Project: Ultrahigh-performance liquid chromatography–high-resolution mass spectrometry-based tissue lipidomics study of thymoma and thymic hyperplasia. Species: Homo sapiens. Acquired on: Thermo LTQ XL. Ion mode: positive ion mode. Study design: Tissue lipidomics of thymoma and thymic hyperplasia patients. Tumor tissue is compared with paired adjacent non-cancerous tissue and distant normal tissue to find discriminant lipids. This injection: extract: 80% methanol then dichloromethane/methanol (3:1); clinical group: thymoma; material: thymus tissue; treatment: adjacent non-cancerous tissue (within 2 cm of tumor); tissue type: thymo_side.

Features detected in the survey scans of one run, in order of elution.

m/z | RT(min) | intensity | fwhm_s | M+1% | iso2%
167.117 | 12.65 | 1.1e3 | 26 | - | -
315.439 | 12.65 | 1.1e3 | 10 | - | -
102.054 | 12.67 | 1.4e3 | 10 | - | -
640.620 | 12.67 | 1.1e3 | 18 | - | -
171.112 | 12.67 | 1.1e3 | 33 | - | -
157.133 | 12.69 | 2.8e3 | 36 | - | -
618.257 | 12.69 | 2.1e3 | 10 | - | -
126.065 | 12.69 | 1.7e3 | 38 | - | -
156.149 | 12.69 | 1.6e3 | 29 | - | -
141.065 | 12.69 | 1.5e3 | 60 | - | -
391.272 | 12.69 | 1.3e3 | 22 | - | -
429.412 | 12.69 | 1.3e3 | 16 | - | -
288.216 | 12.69 | 1.2e3 | 26 | - | -
494.967 | 12.69 | 1.2e3 | 28 | - | -
398.324 | 12.69 | 1.2e3 | 17 | - | -
310.987 | 12.69 | 1.1e3 | 8 | - | -
281.117 | 12.69 | 1.1e3 | 15 | - | -
160.180 | 12.69 | 1.1e3 | 6 | - | -
983.274 | 12.69 | 1.1e3 | 8 | - | -
149.128 | 12.71 | 3.1e3 | 5 | - | -
112.094 | 12.71 | 1.2e3 | 14 | - | -
340.924 | 12.71 | 1.2e3 | 13 | - | -
256.263 | 12.71 | 1.1e3 | 10 | - | -
141.102 | 12.73 | 2.0e3 | 30 | - | -
389.395 | 12.73 | 1.7e3 | 61 | - | -
287.073 | 12.73 | 1.7e3 | 10 | - | -
458.345 | 12.73 | 1.5e3 | 22 | - | -
332.330 | 12.73 | 1.3e3 | 15 | - | -
384.949 | 12.73 | 1.2e3 | 15 | - | -
156.101 | 12.75 | 1.6e3 | 18 | - | -
181.101 | 12.75 | 1.5e3 | 48 | - | -
444.402 | 12.75 | 1.3e3 | 13 | - | -
178.036 | 12.77 | 3.2e3 | 55 | - | -
794.543 | 12.77 | 2.1e3 | 10 | - | -
159.112 | 12.77 | 1.7e3 | 45 | - | -
634.621 | 12.79 | 1.2e3 | 13 | - | -
555.024 | 12.79 | 1.2e3 | 8 | - | -
241.512 | 12.79 | 1.2e3 | 6 | - | -
242.175 | 12.79 | 1.1e3 | 15 | - | -
102.130 | 12.81 | 4.5e3 | 9 | - | -
592.369 | 12.81 | 1.4e3 | 13 | - | -
178.158 | 12.81 | 1.2e3 | 23 | - | -
116.126 | 12.83 | 1.8e3 | 31 | - | -
184.985 | 12.83 | 1.6e3 | 44 | - | -
158.963 | 12.83 | 1.4e3 | 23 | - | -
160.096 | 12.85 | 1.9e3 | 56 | - | -
217.190 | 12.85 | 1.7e3 | 13 | - | -
760.214 | 12.85 | 1.3e3 | 8 | - | -
174.148 | 12.85 | 1.2e3 | 20 | - | -
288.253 | 12.85 | 1.1e3 | 17 | - | -
669.655 | 12.85 | 1.0e3 | 15 | - | -
196.746 | 12.86 | 4.1e3 | 10 | - | -
794.557 | 12.86 | 2.1e3 | 30 | - | -
966.043 | 12.86 | 1.7e3 | 16 | - | -
162.148 | 12.88 | 1.9e3 | 17 | - | -
167.081 | 12.88 | 1.9e3 | 39 | - | -
298.346 | 12.88 | 1.5e3 | 14 | - | -
274.237 | 12.88 | 1.5e3 | 49 | - | -
287.073 | 12.88 | 1.4e3 | 42 | - | -
551.631 | 12.88 | 1.3e3 | 6 | - | -
362.325 | 12.88 | 1.2e3 | 17 | - | -
634.449 | 12.88 | 1.2e3 | 20 | - | -
258.169 | 12.88 | 1.2e3 | 19 | - | -
171.076 | 12.88 | 1.1e3 | 10 | - | -
281.117 | 12.88 | 1.1e3 | 8 | - | -
238.050 | 12.90 | 1.3e3 | 53 | - | -
398.986 | 12.90 | 1.3e3 | 29 | - | -
503.317 | 12.90 | 1.2e3 | 30 | - | -
283.282 | 12.90 | 1.1e3 | 8 | - | -
189.101 | 12.90 | 1.1e3 | 9 | - | -
196.749 | 12.92 | 5.0e3 | 32 | - | -
237.096 | 12.92 | 1.7e3 | 37 | - | -
177.008 | 12.92 | 1.6e3 | 15 | - | -
196.830 | 12.92 | 1.3e3 | 19 | - | -
423.025 | 12.92 | 1.2e3 | 8 | - | -
228.990 | 12.92 | 1.1e3 | 28 | - | -
569.566 | 12.92 | 1.1e3 | 17 | - | -
629.550 | 12.92 | 1.0e3 | 10 | - | -
184.073 | 12.94 | 1.9e3 | 38 | - | -
169.097 | 12.94 | 1.9e3 | 24 | - | -
319.303 | 12.94 | 1.4e3 | 6 | - | -
340.924 | 12.94 | 1.3e3 | 10 | - | -
118.141 | 12.96 | 2.6e3 | 47 | - | -
232.190 | 12.96 | 2.0e3 | 13 | - | -
147.055 | 12.96 | 1.4e3 | 18 | - | -
294.206 | 12.96 | 1.3e3 | 22 | - | -
132.137 | 12.96 | 1.1e3 | 17 | - | -
656.581 | 12.98 | 1.6e3 | 11 | - | -
134.080 | 12.98 | 1.5e3 | 47 | - | -
156.138 | 12.98 | 1.5e3 | 16 | - | -
279.152 | 12.98 | 1.2e3 | 8 | - | -
532.351 | 12.98 | 1.2e3 | 8 | - | -
126.110 | 12.98 | 1.1e3 | 24 | - | -
450.942 | 13.00 | 1.9e3 | 47 | - | -
151.086 | 13.00 | 1.4e3 | 11 | - | -
444.402 | 13.00 | 1.3e3 | 44 | - | -
452.921 | 13.00 | 1.3e3 | 13 | - | -
712.605 | 13.00 | 1.3e3 | 40 | - | -
189.086 | 13.00 | 1.3e3 | 13 | - | -
640.621 | 13.00 | 1.2e3 | 33 | - | -
